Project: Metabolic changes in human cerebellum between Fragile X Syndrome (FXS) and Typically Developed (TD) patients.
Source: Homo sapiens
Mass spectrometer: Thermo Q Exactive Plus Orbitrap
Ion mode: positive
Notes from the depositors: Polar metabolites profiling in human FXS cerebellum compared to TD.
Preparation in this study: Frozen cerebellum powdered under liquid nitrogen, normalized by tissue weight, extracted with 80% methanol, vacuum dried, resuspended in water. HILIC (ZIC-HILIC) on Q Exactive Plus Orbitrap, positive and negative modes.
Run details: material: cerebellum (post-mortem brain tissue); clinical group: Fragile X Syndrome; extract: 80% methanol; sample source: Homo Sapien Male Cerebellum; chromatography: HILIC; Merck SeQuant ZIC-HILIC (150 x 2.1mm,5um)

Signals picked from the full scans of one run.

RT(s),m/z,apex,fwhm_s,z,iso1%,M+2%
9,146.980,3.0e5,10,-,-,-
12,96.081,5.9e5,18,-,-,-
12,114.111,3.5e5,25,-,-,-
16,74.097,5.2e6,13,-,-,-
19,113.108,5.1e6,16,-,-,-
19,171.113,1.5e6,12,-,-,-
21,92.037,4.4e5,10,-,-,-
22,158.096,3.5e5,29,-,-,-
24,122.081,2.1e6,16,-,-,-
25,111.092,1.1e6,59,-,-,-
27,130.159,5.9e6,16,-,-,-
27,88.076,4.8e6,9,-,-,-
27,144.982,8.0e5,12,-,-,-
28,104.107,6.4e5,13,-,-,-
28,96.081,5.4e5,21,-,-,-
33,90.092,4.7e5,32,-,-,-
34,88.076,5.0e6,10,-,-,-
34,215.154,3.4e5,6,1,12,-
35,104.071,2.9e5,6,-,-,-
35,136.022,2.4e5,13,-,-,-
37,74.097,5.5e6,15,-,-,-
38,122.081,2.1e6,12,-,-,-
38,171.113,1.3e6,10,-,-,-
40,130.159,7.8e6,28,-,-,-
49,122.081,2.2e6,10,-,-,-
49,171.113,1.4e6,22,-,-,-
49,92.037,4.1e5,25,-,-,-
49,136.022,2.4e5,15,-,-,-
50,88.076,5.1e6,10,-,-,-
50,113.108,5.1e6,23,-,-,-
50,144.982,9.6e5,9,1,5,-
53,74.097,5.1e6,22,-,-,-
54,136.022,2.4e5,78,-,-,-
56,158.096,3.5e5,9,-,-,-
59,90.092,4.1e5,6,-,-,-
62,122.081,2.3e6,13,-,-,-
62,104.071,3.3e5,20,-,-,-
65,90.092,4.2e5,7,-,-,-
65,158.096,3.6e5,12,-,-,-
66,144.982,1.3e6,6,-,-,-
66,146.980,5.2e5,6,-,-,-
66,92.037,4.4e5,19,-,-,-
68,88.076,5.1e6,7,-,-,-
69,113.108,4.9e6,22,-,-,-
71,115.123,1.1e6,12,-,-,-
71,90.092,4.2e5,7,-,-,-
72,92.037,3.9e5,12,-,-,-
74,158.097,3.7e5,7,-,-,-
74,114.092,3.0e5,45,-,-,-
76,74.097,5.1e6,13,-,-,-
76,144.982,9.9e5,6,-,-,-
78,122.081,2.4e6,16,-,-,-
79,104.071,3.0e5,10,1,6,-
84,92.037,3.9e5,12,-,-,-
85,146.980,5.0e5,6,-,-,-
87,88.076,5.0e6,20,-,-,-
87,141.139,2.6e5,32,-,-,-
88,95.061,3.4e5,50,-,-,-
90,104.071,3.4e5,12,-,-,-
95,74.097,5.2e6,15,-,-,-
97,118.123,2.3e5,41,-,-,-
98,88.076,5.1e6,23,-,-,-
100,130.159,1.8e6,10,-,-,-
101,104.071,3.3e5,12,-,-,-
101,114.111,3.2e5,23,-,-,-
103,122.081,2.7e6,10,-,-,-
104,92.037,4.3e5,37,-,-,-
107,74.097,5.0e6,22,-,-,-
107,171.113,1.3e6,51,-,-,-
107,115.123,1.1e6,44,-,-,-
107,90.092,4.4e5,51,-,-,-
109,130.159,1.7e6,19,-,-,-
109,139.123,4.9e5,48,-,-,-
113,790.559,9.6e5,13,1,43,15
113,628.194,3.8e5,9,1,48,39
113,788.543,3.5e5,12,1,52,-
113,702.213,3.0e5,10,1,58,45
113,776.232,2.2e5,9,1,71,57
113,836.543,1.7e5,10,1,54,-
115,708.512,8.6e5,10,1,50,13
115,663.453,3.8e5,10,-,-,-
115,554.176,3.1e5,10,1,48,30
115,680.480,2.8e5,10,1,45,-
116,371.101,2.4e5,10,1,29,19
116,223.064,1.8e5,10,-,-,-
116,463.130,1.7e5,10,1,38,32
119,393.286,4.5e6,10,1,23,3
119,74.097,4.5e6,7,-,-,-
119,421.317,1.7e6,10,1,25,3
119,376.259,1.4e6,10,1,23,3
119,449.349,3.4e5,10,1,25,-
120,460.269,3.9e5,10,1,33,-
120,415.211,2.8e5,10,1,22,-
122,432.238,2.1e5,10,1,26,-
123,144.982,1.9e6,6,1,3,44
123,104.107,1.2e6,9,1,4,-
123,233.915,1.7e5,9,-,-,-
125,88.076,4.9e6,16,-,-,-
125,316.212,2.6e5,9,1,20,-
126,183.078,3.6e5,10,-,-,-
126,300.217,3.1e5,7,1,15,-
128,130.159,1.6e6,10,-,-,-
128,111.092,9.0e5,60,-,-,-
128,155.154,4.9e5,54,1,10,-
128,139.123,4.4e5,16,-,-,-
128,309.227,2.1e5,9,-,-,-
131,251.185,2.5e5,9,-,-,-
132,122.081,2.6e6,13,-,-,-
134,352.233,1.7e5,9,1,22,-
135,92.037,3.8e5,12,-,-,-
136,111.092,8.1e5,6,-,-,-
136,104.071,3.1e5,10,-,-,-
138,74.097,4.9e6,10,-,-,-
138,144.982,6.9e5,31,-,-,-
138,244.191,4.3e5,9,1,14,-
138,226.180,4.1e5,7,1,15,-
138,289.248,2.2e5,9,-,-,-
141,122.081,2.6e6,7,-,-,-
142,111.092,7.1e5,15,-,-,-
144,171.113,1.4e6,10,-,-,-
144,300.202,2.8e5,7,-,-,-
145,239.149,8.3e5,6,1,10,-
145,302.196,3.7e5,6,-,-,-
145,256.175,2.9e5,6,-,-,-
145,231.170,2.3e5,7,-,-,-
147,88.076,5.0e6,19,-,-,-
147,74.097,4.5e6,12,1,5,-
147,195.123,5.5e5,15,1,9,-
147,229.155,3.3e5,9,1,12,-
147,239.139,2.9e5,10,1,11,-
147,657.235,2.8e5,9,1,26,-
147,274.092,1.8e5,9,-,-,-
148,92.037,4.1e5,13,-,-,-
148,185.129,2.3e5,13,1,12,-
150,87.092,3.3e5,48,1,5,-
150,333.169,2.2e5,67,-,-,-
151,113.108,5.1e6,88,1,7,-
151,88.076,5.0e6,4,-,-,-
151,122.081,3.3e6,23,-,-,-
151,171.113,1.7e6,23,-,-,-
151,96.081,4.7e5,69,-,-,-
151,90.092,4.5e5,31,-,-,-
151,129.102,3.2e5,120,1,10,-
153,95.061,4.0e5,32,-,-,-
154,88.076,5.3e6,13,-,-,-
154,72.081,8.9e5,168,-,-,-
154,104.071,4.4e5,18,1,7,-
156,115.123,1.3e6,18,-,-,-
156,114.092,4.2e5,182,1,8,-
158,130.159,1.3e6,7,-,-,-
160,74.097,4.8e6,20,1,5,-
160,111.092,6.9e5,12,-,-,-
163,115.123,1.2e6,7,-,-,-
163,90.092,4.9e5,28,-,-,-
164,88.076,4.9e6,9,-,-,-
164,95.061,3.4e5,31,-,-,-
166,111.092,8.4e5,12,-,-,-
166,139.123,4.5e5,28,-,-,-
166,215.154,1.7e5,7,-,-,-
169,75.100,2.1e5,6,-,-,-
173,122.081,2.7e6,10,-,-,-
173,92.037,4.0e5,28,-,-,-
177,74.097,4.5e6,9,-,-,-
177,113.108,4.5e6,10,-,-,-
177,115.123,1.1e6,19,-,-,-
177,111.092,8.1e5,13,-,-,-
177,139.123,4.3e5,15,-,-,-
179,206.139,1.8e5,26,-,-,-
182,74.097,4.9e6,15,1,5,-
183,111.092,5.9e5,10,-,-,-
186,139.123,4.4e5,6,-,-,-
191,202.180,5.0e5,18,1,14,-
191,124.059,3.7e5,6,-,-,-
194,89.080,2.6e5,26,-,-,-
195,123.055,1.4e7,10,1,6,-
195,130.159,1.2e6,19,-,-,-
195,104.071,4.0e5,18,-,-,-
197,87.092,2.5e5,26,-,-,-
198,115.123,1.2e6,28,-,-,-
198,90.092,4.3e5,18,-,-,-
199,122.081,2.9e6,22,-,-,-
199,171.113,1.3e6,34,-,-,-
199,95.061,3.5e5,64,-,-,-
199,265.118,2.6e5,40,1,17,-
201,153.066,6.5e5,18,1,9,-
201,178.123,2.7e5,66,-,-,-
201,98.097,1.9e5,31,-,-,-
204,92.037,4.4e5,19,-,-,-
205,74.097,4.8e6,16,1,6,-
207,113.108,4.6e6,42,-,-,-
207,157.170,4.6e5,29,-,-,-
207,90.092,4.1e5,12,-,-,-
208,139.123,5.0e5,26,-,-,-
211,246.170,2.5e5,26,1,15,-
213,74.097,4.7e6,4,-,-,-
214,88.076,4.9e6,16,-,-,-
214,171.113,1.3e6,15,-,-,-
214,128.082,1.8e5,13,-,-,-
216,74.097,4.9e6,6,-,-,-
218,74.097,4.5e6,6,-,-,-
